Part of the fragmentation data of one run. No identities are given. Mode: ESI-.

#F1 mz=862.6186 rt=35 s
60.9217; 746 | 60.9244; 999 | 91.0308; 543 | 99.9479; 519 | 113.0587; 706 | 213.0158; 794

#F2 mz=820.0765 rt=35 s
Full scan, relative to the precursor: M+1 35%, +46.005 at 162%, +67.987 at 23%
60.9251; 172 | 180.9178; 84 | 307.6829; 81 | 340.8080; 81 | 639.1838; 88 | 701.8437; 110 | 701.9634; 117 | 820.0743; 999

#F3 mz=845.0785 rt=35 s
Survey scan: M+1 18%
60.9217; 756 | 64.0155; 539 | 74.0499; 369 | 170.1732; 438 | 415.9222; 447 | 701.9062; 879 | 845.0748; 999

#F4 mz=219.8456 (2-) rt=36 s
129.8665; 31 | 160.8415; 35 | 161.8569; 11 | 184.8764; 14 | 201.8344; 15 | 201.8801; 11 | 202.8867; 16 | 219.8455; 999

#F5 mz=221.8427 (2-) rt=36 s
123.9011; 5 | 162.8385; 48 | 176.8365; 23 | 186.8736; 8 | 201.8793; 7 | 202.8865; 8 | 203.8320; 27 | 203.8761; 6 |
204.8834; 12 | 218.0950; 15 | 219.8449; 5 | 221.8425; 999

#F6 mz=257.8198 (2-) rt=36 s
60.5994; 10 | 201.8350; 11 | 203.8320; 17 | 218.1382; 26 | 219.8454; 458 | 221.8425; 999 | 257.8203; 23

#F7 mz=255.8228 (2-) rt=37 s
201.8343; 21 | 217.8510; 20 | 219.8455; 999 | 255.8220; 17

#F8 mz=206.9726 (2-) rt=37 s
60.5625; 13 | 75.0022; 64 | 118.9922; 524 | 125.8724; 286 | 126.8730; 33 | 127.8695; 471 | 140.9954; 12 | 157.8624; 75 |
158.8621; 11 | 159.8595; 133 | 160.8657; 14 | 162.8385; 198 | 162.9824; 999 | 163.8466; 206 | 166.9918; 16 | 178.9915; 18 |
186.9984; 16 | 206.9719; 274 | 219.3020; 29

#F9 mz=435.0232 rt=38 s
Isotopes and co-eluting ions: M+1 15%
60.9224; 11 | 152.9953; 8 | 307.0007; 6 | 327.0066; 28 | 347.0114; 28 | 395.0126; 10 | 415.0203; 23 | 435.0233; 999

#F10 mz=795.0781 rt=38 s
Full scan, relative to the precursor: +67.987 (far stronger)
61.0473; 226 | 168.0129; 234 | 213.0144; 338 | 219.0515; 999 | 270.8119; 223 | 500.0975; 252 | 511.1924; 257 | 795.0770; 955

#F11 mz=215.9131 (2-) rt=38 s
60.9221; 10 | 122.8933; 18 | 123.9019; 10 | 125.8724; 999 | 126.8806; 76 | 157.8625; 308 | 170.8703; 47

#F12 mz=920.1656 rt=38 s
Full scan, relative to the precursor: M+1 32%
219.0417; 761 | 219.0676; 999 | 375.9852; 362 | 389.0266; 422 | 436.6705; 365 | 532.9264; 391 | 890.3220; 431 | 920.1536; 564

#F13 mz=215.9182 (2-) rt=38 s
61.9873; 11 | 122.8934; 27 | 125.8725; 999 | 126.8805; 80 | 141.9122; 11 | 157.8626; 302 | 170.8705; 43 | 219.0467; 21

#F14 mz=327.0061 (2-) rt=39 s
60.5696; 27 | 70.6881; 14 | 98.2586; 15 | 219.0394; 29 | 219.0627; 56 | 286.9925; 110 | 307.0004; 240 | 327.0055; 999

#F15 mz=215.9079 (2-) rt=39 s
122.8938; 19 | 125.8725; 999 | 126.8805; 71 | 157.8626; 300 | 170.8703; 41 | 219.0197; 21

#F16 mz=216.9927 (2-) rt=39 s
60.5725; 24 | 61.9872; 32 | 68.9948; 27 | 122.8937; 20 | 124.8904; 40 | 125.8724; 86 | 126.8728; 93 | 127.8696; 999 |
128.8775; 81 | 136.4129; 19 | 145.0268; 100 | 157.8622; 32 | 158.8621; 21 | 159.8597; 348 | 166.9915; 21 | 170.8867; 39 |
172.8673; 26 | 172.9926; 168 | 181.8966; 58 | 188.8946; 40 | 218.9637; 54 | 218.9898; 24

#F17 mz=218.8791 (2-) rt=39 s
60.8557; 171 | 61.9874; 94 | 127.8693; 166 | 128.8699; 259 | 129.8662; 428 | 132.9903; 86 | 135.0241; 74 | 160.8420; 345 |
161.8561; 102 | 170.9871; 147 | 172.8818; 74 | 174.9900; 481 | 175.0365; 153 | 178.9917; 90 | 184.8759; 91 | 190.9924; 80 |
198.9820; 163 | 198.9994; 157 | 201.8344; 327 | 201.8795; 131 | 202.8868; 134 | 215.2233; 999

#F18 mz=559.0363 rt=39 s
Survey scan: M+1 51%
176.1844; 12 | 215.1961; 25 | 215.2215; 170 | 239.0614; 13 | 285.1064; 15 | 471.0240; 14 | 539.0168; 19 | 559.0360; 999

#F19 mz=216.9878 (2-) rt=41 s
60.9194; 21 | 60.9223; 30 | 61.9873; 70 | 68.9947; 21 | 119.6666; 20 | 124.8903; 37 | 125.8727; 117 | 126.8729; 78 |
127.8695; 999 | 128.8770; 78 | 145.0261; 87 | 157.8627; 36 | 159.8595; 310 | 170.8858; 40 | 172.8671; 62 | 172.9929; 193 |
181.8966; 54 | 188.8950; 24 | 216.9876; 481 | 218.9893; 22 | 219.0183; 54 | 226.3907; 20

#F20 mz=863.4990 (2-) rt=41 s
60.9208; 999 | 72.1319; 343 | 93.5328; 341 | 184.6496; 422 | 213.0142; 758 | 216.8033; 425 | 229.5505; 415 | 301.6589; 877 |
587.1619; 449 | 701.5945; 630

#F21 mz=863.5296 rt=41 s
213.0147; 999 | 285.3157; 478 | 417.9617; 444 | 432.8407; 591 | 487.9288; 523

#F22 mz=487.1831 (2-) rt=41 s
60.7401; 230 | 73.0397; 744 | 79.8122; 81 | 135.6997; 82 | 161.3607; 80 | 173.0573; 146 | 215.9366; 779 | 215.9619; 183 |
259.1071; 999 | 487.1810; 627

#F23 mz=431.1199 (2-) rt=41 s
60.7387; 169 | 67.6716; 76 | 70.0480; 75 | 85.1431; 75 | 87.7032; 95 | 106.1024; 82 | 152.9556; 78 | 152.9967; 99 |
156.0479; 83 | 171.0578; 83 | 173.0587; 365 | 182.2349; 81 | 199.0378; 605 | 215.9237; 539 | 215.9501; 349 | 231.0748; 999 |
301.7097; 143 | 391.0023; 142 | 399.5962; 76 | 411.0071; 391 | 431.1188; 156

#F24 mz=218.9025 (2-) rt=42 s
60.5629; 213 | 61.9873; 293 | 127.8694; 554 | 128.8697; 345 | 129.8663; 943 | 154.9917; 214 | 160.8417; 873 | 161.8562; 239 |
170.9881; 286 | 174.9896; 999 | 175.0371; 258 | 178.9924; 238 | 181.8965; 231 | 184.8766; 321 | 190.9921; 260 | 198.9820; 372 |
199.0006; 346 | 201.8351; 215 | 201.8800; 310 | 202.8872; 373

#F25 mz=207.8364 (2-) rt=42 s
60.6390; 14 | 103.9191; 14 | 118.9921; 18 | 122.8931; 12 | 125.8725; 504 | 127.8695; 999 | 128.8778; 11 | 157.8627; 150 |
159.8595; 281 | 162.8387; 423 | 162.9824; 16 | 163.8466; 407 | 163.9854; 31 | 207.8371; 41 | 217.2662; 49

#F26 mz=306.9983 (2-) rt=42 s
54.2826; 22 | 60.6699; 40 | 80.7273; 20 | 96.9592; 46 | 121.3706; 21 | 138.0288; 20 | 155.8661; 23 | 162.8395; 24 |
192.6365; 22 | 214.9260; 26 | 216.7473; 200 | 266.9896; 65 | 286.9920; 288 | 301.7014; 43 | 306.9994; 999

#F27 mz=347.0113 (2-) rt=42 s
52.9887; 19 | 56.5737; 20 | 56.9919; 17 | 60.5724; 36 | 72.7782; 19 | 73.5807; 21 | 80.8664; 22 | 97.6813; 19 |
98.0975; 18 | 111.6961; 18 | 147.3289; 20 | 218.9729; 105 | 227.7605; 23 | 286.9911; 25 | 306.9986; 84 | 327.0056; 254 |
347.0120; 999

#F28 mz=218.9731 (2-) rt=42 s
60.5719; 180 | 61.9872; 243 | 127.8693; 440 | 128.8694; 283 | 129.8666; 999 | 142.9922; 143 | 159.8601; 200 | 160.8416; 862 |
161.8566; 348 | 170.9871; 202 | 174.9899; 641 | 175.0367; 240 | 178.9932; 181 | 184.8768; 330 | 198.9818; 368 | 198.9998; 249 |
201.8349; 688 | 201.8795; 255 | 202.8859; 320

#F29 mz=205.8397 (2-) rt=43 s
118.9927; 10 | 122.8935; 12 | 123.8769; 19 | 125.8725; 999 | 157.8626; 290 | 160.8416; 284 | 161.8495; 273 | 162.9828; 22 |
205.8401; 37 | 218.9707; 20

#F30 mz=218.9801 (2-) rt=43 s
60.5711; 193 | 61.9873; 187 | 127.8696; 404 | 128.8697; 347 | 129.8665; 999 | 160.8417; 768 | 161.8565; 202 | 174.9894; 622 |
175.0356; 221 | 178.9912; 137 | 184.8767; 216 | 190.9922; 137 | 198.9818; 299 | 198.9997; 311 | 201.8345; 548 | 201.8798; 316 |
202.8862; 181

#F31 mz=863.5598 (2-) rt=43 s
60.6291; 351 | 63.7204; 152 | 65.6326; 147 | 87.7525; 150 | 107.8569; 140 | 113.4218; 163 | 118.3641; 147 | 144.8140; 177 |
160.8040; 144 | 213.0141; 202 | 217.4648; 999 | 217.4907; 217 | 537.4017; 154

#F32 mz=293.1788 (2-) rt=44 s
52.1241; 20 | 58.2549; 18 | 60.6270; 31 | 70.3942; 16 | 94.3472; 19 | 96.9592; 589 | 113.4856; 16 | 148.4618; 16 |
162.8382; 34 | 164.8365; 30 | 217.4562; 106 | 252.9901; 24 | 293.1799; 999 | 301.7030; 20

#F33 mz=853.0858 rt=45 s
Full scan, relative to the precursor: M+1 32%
60.9209; 121 | 60.9240; 173 | 213.0149; 195 | 256.1830; 90 | 301.7041; 229 | 384.8314; 95 | 391.2551; 92 | 399.2900; 99 |
487.8378; 98 | 853.0915; 999

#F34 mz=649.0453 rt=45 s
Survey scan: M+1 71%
195.1640; 11 | 195.1847; 11 | 213.0150; 24 | 215.1430; 141 | 347.0155; 14 | 367.0207; 12 | 387.0253; 20 | 435.0231; 181 |
521.0166; 19 | 580.0529; 34 | 629.0399; 35 | 649.0463; 999

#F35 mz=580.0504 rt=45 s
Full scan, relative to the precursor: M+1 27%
60.9283; 12 | 82.9932; 6 | 84.0622; 5 | 215.0127; 75 | 215.0383; 10 | 294.7595; 5 | 347.0288; 7 | 367.0356; 80 |
491.0482; 22 | 540.0404; 8 | 559.0386; 23 | 560.0455; 25 | 580.0504; 999

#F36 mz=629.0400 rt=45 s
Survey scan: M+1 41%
57.9764; 10 | 60.9282; 17 | 60.9315; 25 | 167.0613; 14 | 174.1463; 11 | 347.0135; 19 | 416.0322; 13 | 496.0144; 13 |
521.0208; 18 | 609.0347; 32 | 629.0399; 999

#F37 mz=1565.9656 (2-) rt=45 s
119.3015; 220 | 126.5472; 227 | 178.9663; 258 | 264.2400; 245 | 301.7206; 316 | 425.0609; 231 | 463.6503; 272 | 710.7955; 999 |
803.2970; 279 | 838.9819; 247 | 1417.1554; 284

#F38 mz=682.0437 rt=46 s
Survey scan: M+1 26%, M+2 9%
60.9200; 86 | 60.9233; 41 | 92.9953; 39 | 143.0103; 179 | 213.0145; 387 | 229.0094; 66 | 239.0120; 38 | 242.0663; 28 |
425.0217; 41 | 453.0337; 999 | 650.0535; 77 | 682.0441; 534

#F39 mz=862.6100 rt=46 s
60.9226; 999 | 107.8568; 335 | 139.9308; 332 | 140.9983; 400 | 170.0138; 392 | 213.0132; 672 | 702.5795; 850 | 820.5595; 445

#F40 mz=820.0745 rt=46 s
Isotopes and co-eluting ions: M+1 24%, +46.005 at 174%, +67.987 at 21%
60.9232; 296 | 70.9135; 99 | 170.0446; 100 | 205.9888; 97 | 596.7834; 99 | 655.2815; 104 | 702.7206; 270 | 820.0765; 999

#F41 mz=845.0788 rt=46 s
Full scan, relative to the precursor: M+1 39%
60.9240; 620 | 85.9398; 244 | 535.4855; 305 | 560.2177; 330 | 640.2571; 293 | 845.0724; 999

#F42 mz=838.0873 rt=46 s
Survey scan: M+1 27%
60.9183; 479 | 60.9216; 503 | 80.0938; 257 | 135.9140; 225 | 584.3008; 232 | 612.9800; 227 | 702.7326; 314 | 838.0782; 999

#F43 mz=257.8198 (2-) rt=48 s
203.8317; 13 | 219.8454; 477 | 221.8424; 999 | 257.8194; 32

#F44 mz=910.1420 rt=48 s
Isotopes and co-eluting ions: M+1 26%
205.9878; 156 | 218.1278; 999 | 250.0437; 161 | 910.1423; 297

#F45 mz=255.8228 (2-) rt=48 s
201.8350; 21 | 217.8501; 21 | 219.3137; 15 | 219.8455; 999 | 255.8219; 16

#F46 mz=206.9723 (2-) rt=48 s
75.0022; 59 | 118.9922; 534 | 125.8726; 294 | 126.8730; 29 | 127.8695; 522 | 140.9947; 12 | 157.8626; 75 | 159.8596; 135 |
160.8669; 15 | 162.8385; 209 | 162.9824; 999 | 163.8465; 213 | 166.9923; 12 | 178.9927; 19 | 206.9720; 260 | 219.2881; 25

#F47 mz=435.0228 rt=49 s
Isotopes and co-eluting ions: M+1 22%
60.9216; 9 | 60.9251; 8 | 95.1068; 5 | 152.9949; 12 | 301.7077; 12 | 306.9997; 6 | 327.0060; 22 | 347.0103; 26 |
380.2115; 6 | 395.0087; 8 | 415.0178; 26 | 435.0233; 999

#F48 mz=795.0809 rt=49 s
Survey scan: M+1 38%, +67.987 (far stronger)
60.9219; 449 | 60.9254; 408 | 75.8966; 179 | 130.8757; 185 | 245.8582; 216 | 301.7064; 378 | 547.7937; 246 | 702.0688; 428 |
795.0776; 999

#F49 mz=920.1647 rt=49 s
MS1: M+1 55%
88.1174; 832 | 108.0946; 859 | 249.7814; 874 | 301.7003; 971 | 582.4927; 902 | 582.6025; 998 | 650.0695; 952 | 661.9604; 972 |
910.6509; 999 | 910.8708; 939 | 920.1619; 915

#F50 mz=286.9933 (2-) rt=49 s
53.0685; 22 | 59.0239; 18 | 60.5714; 20 | 137.4007; 16 | 216.9901; 24 | 219.0450; 56 | 219.0699; 28 | 236.9944; 50 |
254.9183; 20 | 266.9844; 106 | 286.9929; 999 | 305.0043; 44

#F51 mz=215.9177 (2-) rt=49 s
122.8934; 19 | 125.8725; 999 | 126.8805; 80 | 141.9119; 12 | 157.8626; 320 | 170.8711; 39 | 219.0370; 23

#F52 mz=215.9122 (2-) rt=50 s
122.8935; 19 | 125.8725; 999 | 126.8804; 79 | 141.9120; 15 | 157.8626; 356 | 170.8706; 35 | 219.0371; 12 | 219.0626; 17

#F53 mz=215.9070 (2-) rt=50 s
122.8934; 13 | 125.8725; 999 | 126.8807; 72 | 157.8626; 300 | 170.8705; 41 | 219.0391; 14

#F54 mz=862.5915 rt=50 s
213.0157; 200 | 216.9834; 999 | 230.1808; 162 | 238.0529; 146 | 308.9719; 193 | 339.1129; 204 | 807.7551; 170

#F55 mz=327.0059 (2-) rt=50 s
55.4862; 13 | 56.6707; 16 | 58.3872; 14 | 99.8481; 13 | 104.6818; 15 | 109.7868; 14 | 127.0593; 15 | 135.3471; 14 |
181.7873; 18 | 218.9749; 65 | 255.4756; 16 | 286.9916; 97 | 307.0004; 217 | 327.0053; 999

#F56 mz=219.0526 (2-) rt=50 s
61.9872; 145 | 127.8692; 373 | 128.8699; 256 | 129.8664; 999 | 160.8415; 845 | 160.8566; 144 | 161.8566; 302 | 174.9895; 432 |
175.0371; 167 | 184.8764; 274 | 198.9821; 241 | 198.9997; 176 | 201.8347; 667 | 201.8790; 237 | 202.8867; 341

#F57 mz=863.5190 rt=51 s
60.7868; 137 | 60.7899; 163 | 82.5506; 72 | 183.9031; 86 | 213.0146; 120 | 215.5589; 999 | 238.3520; 91 | 256.6314; 106 |
270.4542; 86

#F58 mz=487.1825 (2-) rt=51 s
60.9224; 193 | 60.9255; 140 | 65.9733; 96 | 73.0396; 727 | 84.5872; 90 | 121.0596; 75 | 123.7944; 88 | 141.9960; 81 |
161.7514; 81 | 197.3136; 86 | 218.9585; 102 | 259.1071; 999 | 359.5393; 101 | 487.1829; 649

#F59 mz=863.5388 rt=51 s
60.9270; 28 | 193.0081; 80 | 213.0145; 999 | 214.0181; 97 | 257.0044; 31 | 301.7096; 51 | 327.0060; 62 | 347.0115; 157 |
367.0171; 173 | 368.0236; 35 | 387.0229; 118 | 405.0164; 44 | 407.0320; 36 | 425.0235; 28 | 435.0231; 378 | 436.0240; 50 |
580.0555; 109 | 629.0418; 45 | 649.0496; 34 | 650.0534; 36 | 682.0435; 68 | 701.8256; 28

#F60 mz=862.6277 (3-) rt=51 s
215.2103; 999 | 215.2371; 696 | 541.8068; 138 | 651.3958; 136 | 932.9100; 137 | 2486.1201; 163

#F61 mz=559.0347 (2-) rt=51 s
53.2738; 15 | 53.2772; 12 | 54.2281; 12 | 58.9668; 12 | 60.8540; 23 | 60.8575; 13 | 64.8082; 14 | 66.7438; 15 |
92.5898; 13 | 105.0598; 13 | 107.2760; 12 | 110.6615; 13 | 215.2056; 169 | 215.2307; 30 | 295.9587; 13 | 539.0303; 31 |
556.3252; 15 | 559.0362; 999

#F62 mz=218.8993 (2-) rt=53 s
60.5710; 194 | 61.9873; 240 | 127.8695; 493 | 128.8698; 397 | 129.8672; 883 | 129.8771; 228 | 132.9906; 232 | 159.8598; 218 |
160.8420; 721 | 161.8566; 246 | 170.3501; 193 | 174.9895; 999 | 175.0365; 302 | 178.9931; 258 | 184.8769; 330 | 190.9922; 307 |
198.9819; 318 | 199.0003; 313 | 201.8347; 544 | 201.8798; 414 | 202.8864; 408 | 237.8570; 248

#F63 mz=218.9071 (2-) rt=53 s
60.6016; 170 | 61.9875; 204 | 127.8690; 453 | 128.8699; 303 | 129.8669; 828 | 132.9907; 218 | 154.9915; 205 | 160.8414; 664 |
161.8562; 404 | 166.8661; 179 | 170.9873; 241 | 172.8831; 168 | 174.9897; 999 | 175.0369; 313 | 178.9925; 238 | 182.8972; 172 |
184.8762; 322 | 198.9821; 318 | 198.9996; 313 | 201.8349; 885 | 201.8786; 223 | 202.8874; 332

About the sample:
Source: Danio rerio
MS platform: Thermo Q Exactive HF-X Orbitrap
Preparation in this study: Whole zebrafish (4 weeks) homogenized in MTBE/methanol/water; upper phase dried, reconstituted in IPA. Reversed-phase C18 UPLC, Q Exactive, positive/negative switching, data-dependent MS/MS; LipidSearch.
Study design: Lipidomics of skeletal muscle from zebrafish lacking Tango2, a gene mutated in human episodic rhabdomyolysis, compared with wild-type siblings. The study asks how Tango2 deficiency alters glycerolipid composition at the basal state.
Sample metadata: time: 4 weeks; genotype: tango2 mutant; material: muscle; method: reversed phase C18, positive/negative switching, lipidomics
Data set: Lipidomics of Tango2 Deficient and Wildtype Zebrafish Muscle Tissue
